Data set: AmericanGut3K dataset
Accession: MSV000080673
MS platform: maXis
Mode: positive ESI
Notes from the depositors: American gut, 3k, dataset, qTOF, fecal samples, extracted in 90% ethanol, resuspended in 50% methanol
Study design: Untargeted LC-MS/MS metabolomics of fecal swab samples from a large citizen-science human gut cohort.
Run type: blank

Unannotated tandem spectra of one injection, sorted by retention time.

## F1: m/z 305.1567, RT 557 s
 Peak m/z Rel. Int.
-------------------
  87.9744       5.8
  91.0531       7.5
 136.0426       5.2
 151.0094       5.8
 153.0867       4.6
 162.9047       6.0
 190.0192       9.5
 203.8861       6.4
 213.1620       5.0
 305.1573     100.0

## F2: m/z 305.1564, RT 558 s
 Peak m/z Rel. Int.
-------------------
  90.9718       4.7
 138.9152       6.2
 196.8693       4.0
 201.0667       4.4
 204.0809       4.4
 212.2357       7.6
 244.0761       5.8
 258.0526       4.6
 303.0971       4.2
 305.1547     100.0

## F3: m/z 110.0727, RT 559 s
 Peak m/z Rel. Int.
-------------------
  82.0585      14.3
 110.0688     100.0

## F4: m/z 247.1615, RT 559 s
 Peak m/z Rel. Int.
-------------------
  83.0605       5.2
 124.0869     100.0
 125.0346       3.9
 125.0904      15.2
 149.0890       3.0
 173.0211       3.7
 190.1143       4.1
 201.1112       3.4
 207.1502       3.9
 247.1646      16.6

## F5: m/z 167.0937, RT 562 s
 Peak m/z Rel. Int.
-------------------
  84.0450       3.3
  85.0410       3.5
  99.0574       3.4
 107.0608       3.4
 109.0755       3.9
 124.0855     100.0
 125.0700      11.5
 125.0874      17.9
 126.0674       4.0
 126.0988       3.8

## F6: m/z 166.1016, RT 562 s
 Peak m/z Rel. Int.
-------------------
  84.0445      12.0
 124.0869     100.0
 124.1105       3.6
 125.0849      17.7
 148.0827       5.8

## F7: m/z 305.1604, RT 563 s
 Peak m/z Rel. Int.
-------------------
 129.0724       4.7
 136.0630       4.7
 190.0169       8.1
 194.0355       4.3
 209.1471       4.0
 212.2328       4.1
 221.0696       4.0
 246.1178       4.1
 303.1396      11.7
 305.1577     100.0

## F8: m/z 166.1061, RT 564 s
 Peak m/z Rel. Int.
-------------------
  82.0254       4.3
  83.0592       6.7
  84.0451       3.4
 121.0290       3.4
 122.0811       3.8
 123.0922       4.1
 124.0872     100.0
 125.0663       8.1
 125.0864      13.8
 147.0934       4.1

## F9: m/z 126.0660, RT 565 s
 Peak m/z Rel. Int.
-------------------
  84.0649      10.6
 126.0666     100.0

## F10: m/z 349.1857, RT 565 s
 Peak m/z Rel. Int.
-------------------
 106.0649       8.8
 199.1689       7.5
 203.0264       6.1
 233.0796       6.7
 269.1313       6.1
 308.9525       6.4
 347.1820       6.1
 347.2073       7.7
 347.2655       7.5
 349.1846     100.0

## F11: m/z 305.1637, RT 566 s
 Peak m/z Rel. Int.
-------------------
  91.0528      31.9
 104.0460      25.3
 113.0607      56.1
 114.0656      30.8
 142.0987      27.5
 155.9600      30.8
 210.0869      35.2
 212.2390      27.5
 257.1562      29.7
 303.1479     100.0

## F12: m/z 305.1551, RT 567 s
 Peak m/z Rel. Int.
-------------------
  91.0545       3.4
 169.0366       4.5
 190.0262       4.1
 194.0981       3.3
 210.8947       4.2
 236.9071       3.4
 264.0590       4.2
 285.8061       5.8
 303.1316       7.5
 305.1559     100.0

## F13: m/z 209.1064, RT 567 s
 Peak m/z Rel. Int.
-------------------
 108.0573      10.5
 125.0907      20.1
 148.0888      10.2
 149.0754      10.8
 150.0658     100.0
 151.0688       9.6
 152.0702      22.9
 166.1106      12.1
 168.0749      47.8
 171.0379       9.6

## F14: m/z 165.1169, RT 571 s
 Peak m/z Rel. Int.
-------------------
  82.0641       8.7
  83.0590       3.0
 107.0581       3.5
 123.0926      12.7
 124.0854     100.0
 125.0715       5.9
 148.0927       8.6
 149.0727       3.0
 157.2003       4.0
 165.1135      75.5

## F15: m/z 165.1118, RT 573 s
 Peak m/z Rel. Int.
-------------------
  83.0601       4.4
  84.0431       4.7
  99.0673       4.8
 107.0865       4.0
 108.0044       3.7
 123.0936       3.8
 124.0862     100.0
 147.1010       5.4
 149.0927       5.4
 165.1106      67.9

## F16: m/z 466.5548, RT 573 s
 Peak m/z Rel. Int.
-------------------
  90.9776      62.5
 128.0920     100.0
 133.0789      82.5
 140.0698      57.5
 169.0322      57.5
 270.9888      60.0
 290.9214      57.5
 347.2204      60.0
 409.1974      65.0
 463.2195      60.0

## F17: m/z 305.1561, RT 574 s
 Peak m/z Rel. Int.
-------------------
 190.0190       3.8
 212.2377      14.1
 213.2346       2.9
 244.0640       3.1
 245.0947       2.6
 245.1745       2.6
 259.0161       3.5
 303.1458       6.7
 303.3041       3.1
 305.1556     100.0

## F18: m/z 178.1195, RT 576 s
 Peak m/z Rel. Int.
-------------------
  95.0605       4.4
 119.0489      20.7
 136.0846      10.5
 137.0667       5.7
 160.0844       7.8
 178.1226     100.0

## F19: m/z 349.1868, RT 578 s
 Peak m/z Rel. Int.
-------------------
 101.0670      61.0
 287.9077      50.8
 295.0995      28.8
 347.1689     100.0
 347.2060      33.9
 347.3592      62.7

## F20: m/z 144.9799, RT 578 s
 Peak m/z Rel. Int.
-------------------
  85.0399       9.2
  88.1100       5.0
 103.0516       7.4
 104.0448      36.7
 121.9647     100.0
 129.0289       9.7
 131.9605      15.3
 144.9824      11.3

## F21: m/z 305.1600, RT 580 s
 Peak m/z Rel. Int.
-------------------
  92.0564      60.0
 113.0594      45.4
 121.0158      50.9
 151.0135      47.3
 155.9554      58.2
 169.0335      50.9
 196.0782      50.9
 212.2368     100.0
 247.0837      81.8
 250.9962      54.5

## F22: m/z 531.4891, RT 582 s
 Peak m/z Rel. Int.
-------------------
 101.0762       3.9
 164.9331       3.7
 191.9066       3.7
 216.9190       5.9
 226.9512      13.8
 285.1237       3.4
 493.0249       5.0
 528.2920       3.9
 529.3717       9.6
 531.4840     100.0

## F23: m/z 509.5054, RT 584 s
 Peak m/z Rel. Int.
-------------------
 229.2540       9.5
 253.2621      16.1
 254.2490      64.0
 255.2540      16.3
 271.2749      16.1
 282.2805      69.2
 299.3093      21.0
 507.3194      17.2
 507.5635       9.5
 509.5069     100.0

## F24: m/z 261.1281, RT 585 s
 Peak m/z Rel. Int.
-------------------
  80.0479       2.6
  90.9783       3.2
 147.0123       3.2
 177.1442       2.9
 192.8795       3.7
 219.1346       5.6
 244.1700       4.3
 261.1304     100.0

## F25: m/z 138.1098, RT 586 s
 Peak m/z Rel. Int.
-------------------
  97.0749      62.8
 122.1024     100.0
 123.0794      55.8

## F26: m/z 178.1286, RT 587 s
 Peak m/z Rel. Int.
-------------------
  83.0685      25.8
  91.0537      44.2
  92.0594      18.3
 119.0298      22.5
 119.0499     100.0
 120.0492      25.8
 136.0887      17.5
 137.0937      20.8
 151.0522      27.5
 161.0627      18.3

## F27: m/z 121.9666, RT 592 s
 Peak m/z Rel. Int.
-------------------
  82.0515      23.3
 121.9664     100.0

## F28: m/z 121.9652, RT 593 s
 Peak m/z Rel. Int.
-------------------
  80.0476      19.8
  93.0715      29.2
 121.9651     100.0

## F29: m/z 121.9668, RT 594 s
 Peak m/z Rel. Int.
-------------------
 121.5709      19.7
 121.9664     100.0
 122.0689      38.1
 122.0991      81.0

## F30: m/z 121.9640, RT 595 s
 Peak m/z Rel. Int.
-------------------
  83.0616      23.2
  95.0576      18.2
 121.9656     100.0

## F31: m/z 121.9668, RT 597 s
 Peak m/z Rel. Int.
-------------------
  94.0400      10.0
 121.9650     100.0

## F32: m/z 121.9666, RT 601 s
 Peak m/z Rel. Int.
-------------------
  82.0632      36.8
 121.9645     100.0

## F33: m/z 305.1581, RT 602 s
 Peak m/z Rel. Int.
-------------------
  87.9829       5.3
  91.0528       6.2
 146.1164       3.6
 168.0376       5.4
 170.0291       8.3
 190.0194      14.0
 212.2379       7.5
 214.9998       4.8
 303.1342      11.3
 305.1581     100.0

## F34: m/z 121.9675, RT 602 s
 Peak m/z Rel. Int.
-------------------
  82.0646      38.0
 121.9644     100.0

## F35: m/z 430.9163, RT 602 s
 Peak m/z Rel. Int.
-------------------
  80.9487       9.6
  90.9807       9.6
 158.9611      23.9
 168.0312      11.7
 190.0221       8.2
 226.9536     100.0
 295.0992      10.9
 406.9162       8.2
 429.2804      16.2
 429.3200      21.3

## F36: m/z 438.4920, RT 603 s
 Peak m/z Rel. Int.
-------------------
  87.0517      54.9
  90.9753      88.7
 124.0890      45.2
 147.0141      61.3
 180.8703      45.2
 211.0412      54.9
 233.0276     100.0
 259.0066      58.1
 301.0089      54.9
 390.0680      61.3

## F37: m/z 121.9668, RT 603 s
 Peak m/z Rel. Int.
-------------------
  83.0585      53.6
 103.9539      25.8
 121.9651     100.0

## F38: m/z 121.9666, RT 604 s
 Peak m/z Rel. Int.
-------------------
  80.0437       5.9
 121.9660     100.0

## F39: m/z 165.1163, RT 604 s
 Peak m/z Rel. Int.
-------------------
  83.0592       6.1
  84.0423       6.3
 123.0930      10.0
 124.0871     100.0
 125.0714       4.3
 125.0940       5.7
 147.0910       6.1
 148.0866      11.8
 163.0886       4.5

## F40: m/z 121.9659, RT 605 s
 Peak m/z Rel. Int.
-------------------
  82.0654      46.6
 105.0696      46.6
 121.9649     100.0

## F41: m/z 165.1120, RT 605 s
 Peak m/z Rel. Int.
-------------------
  83.0616       3.5
 123.0920       6.1
 124.0865     100.0
 125.0735      13.6
 125.0899      12.3
 147.0945       5.0
 148.0709       3.7
 149.0843       3.5
 149.1083       5.0
 165.1100      78.9

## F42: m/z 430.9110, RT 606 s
 Peak m/z Rel. Int.
-------------------
  90.9750       9.9
 147.0120       4.6
 158.9628      13.1
 161.0158       5.5
 226.1854       5.1
 226.9502     100.0
 262.1048       4.9
 429.2815      17.7
 429.3102      16.9
 429.3505       4.8

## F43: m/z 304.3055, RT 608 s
 Peak m/z Rel. Int.
-------------------
  91.0547      30.3
 151.0138      21.1
 168.0359      43.7
 170.0367      45.8
 189.9837      19.7
 190.0195     100.0
 191.0129      23.9
 212.2338      60.6
 236.9870      24.6
 257.9989      25.4

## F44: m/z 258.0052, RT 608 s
 Peak m/z Rel. Int.
-------------------
  87.9782      35.9
  90.9768     100.0
 144.9849       7.3
 147.0127       9.3
 155.9622       7.3
 173.1052       9.0
 190.0273      13.8
 190.9055      13.3
 198.0950       7.8
 201.0078       7.0

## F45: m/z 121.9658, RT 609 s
 Peak m/z Rel. Int.
-------------------
  77.0391      15.2
  94.0649      21.0
 108.0604      15.9
 121.9665     100.0

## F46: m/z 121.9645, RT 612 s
 Peak m/z Rel. Int.
-------------------
  93.0707       7.8
 121.9641     100.0

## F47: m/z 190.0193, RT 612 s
 Peak m/z Rel. Int.
-------------------
  87.9761      24.8
 104.0085     100.0
 121.0758       7.9
 122.0198       7.4
 123.0091       8.1
 133.0707       8.6
 147.0897       5.8
 172.0429       7.7
 172.0838       7.0
 173.0932       6.3

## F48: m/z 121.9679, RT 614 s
 Peak m/z Rel. Int.
-------------------
  83.0601      58.8
  94.0646     100.0
 107.0698      91.2
 120.0464      73.5

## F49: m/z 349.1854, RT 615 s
 Peak m/z Rel. Int.
-------------------
 104.0047       7.5
 151.0123       6.5
 162.9981       6.7
 173.0197       6.7
 181.9456       5.4
 213.1142       7.3
 281.0042       6.5
 281.0936       5.7
 309.0782       6.0
 349.1874     100.0

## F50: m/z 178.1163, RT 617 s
 Peak m/z Rel. Int.
-------------------
  91.0546     100.0
 120.0556      55.4

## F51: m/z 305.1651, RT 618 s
 Peak m/z Rel. Int.
-------------------
  87.9745      16.0
 104.0096      27.8
 147.0129      38.9
 168.0360      39.5
 169.0353      30.9
 170.0368      29.6
 190.0206     100.0
 191.0656      18.5
 302.8775      15.4
 303.1394      16.7

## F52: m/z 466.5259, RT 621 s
 Peak m/z Rel. Int.
-------------------
 148.9408      46.3
 158.9634     100.0
 216.2644      48.7
 270.3141      35.0
 288.0546      36.3
 300.0801      36.3
 345.2052      37.5
 352.2949      32.5
 379.0043      33.8
 465.0010      35.0

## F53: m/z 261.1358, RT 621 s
 Peak m/z Rel. Int.
-------------------
  90.9771     100.0
 125.0667      24.6
 126.0257      48.2
 138.1085      32.5
 156.9548      24.6
 202.1343      16.7
 203.0898      23.7
 203.9736      27.2
 216.9068      37.7
 243.1777      18.4

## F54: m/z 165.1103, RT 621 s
 Peak m/z Rel. Int.
-------------------
  83.0608      20.7
 123.0979       7.5
 124.0871      56.2
 137.0726       5.3
 148.0870      17.3
 149.0951       4.6
 151.1080       6.3
 165.1143     100.0

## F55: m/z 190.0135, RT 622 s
 Peak m/z Rel. Int.
-------------------
  84.0475       6.5
  87.9767      57.1
 104.0094     100.0
 125.0289       7.4
 146.0562       8.2
 147.0026       6.7
 147.9314       4.5
 149.1129       4.5
 177.0970       5.5
 190.0154       5.7

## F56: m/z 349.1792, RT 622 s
 Peak m/z Rel. Int.
-------------------
 101.0686      86.5
 152.0108      75.7
 220.9622      46.0
 278.9976      64.9
 280.9603      89.2
 282.9680      51.4
 289.1618     100.0
 347.1727      94.6

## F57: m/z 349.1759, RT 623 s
 Peak m/z Rel. Int.
-------------------
 107.9665       6.4
 147.0543       3.7
 233.0281       3.5
 244.8470       4.1
 281.0680       4.2
 284.0208       5.4
 313.0164       4.4
 347.1469       4.8
 347.1728      10.8
 349.1802     100.0

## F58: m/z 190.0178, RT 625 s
 Peak m/z Rel. Int.
-------------------
  84.0449      13.0
  87.9778      25.7
 104.0098     100.0
 122.0155      11.0
 131.0573       8.9
 135.0717       8.9
 144.0180       7.9
 147.0129       9.6
 174.1064       9.9
 190.0141      17.1

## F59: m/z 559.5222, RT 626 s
 Peak m/z Rel. Int.
-------------------
 123.1181       3.1
 191.0127       3.0
 211.1219       4.5
 226.9593       4.6
 233.0073       3.8
 375.0901       2.7
 488.3565       2.7
 557.3615       3.0
 557.4106       7.3
 559.5182     100.0

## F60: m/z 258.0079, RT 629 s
 Peak m/z Rel. Int.
-------------------
  90.9768     100.0
 124.0896       9.2
 147.0142      12.8
 159.0653       7.3
 178.1201       9.8
 190.0203      35.5
 190.8964       6.1
 201.1057       5.8
 213.0079       7.6
 256.2956       8.9

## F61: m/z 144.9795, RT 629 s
 Peak m/z Rel. Int.
-------------------
 121.9658     100.0
 131.9606      37.8
 144.9824      39.9
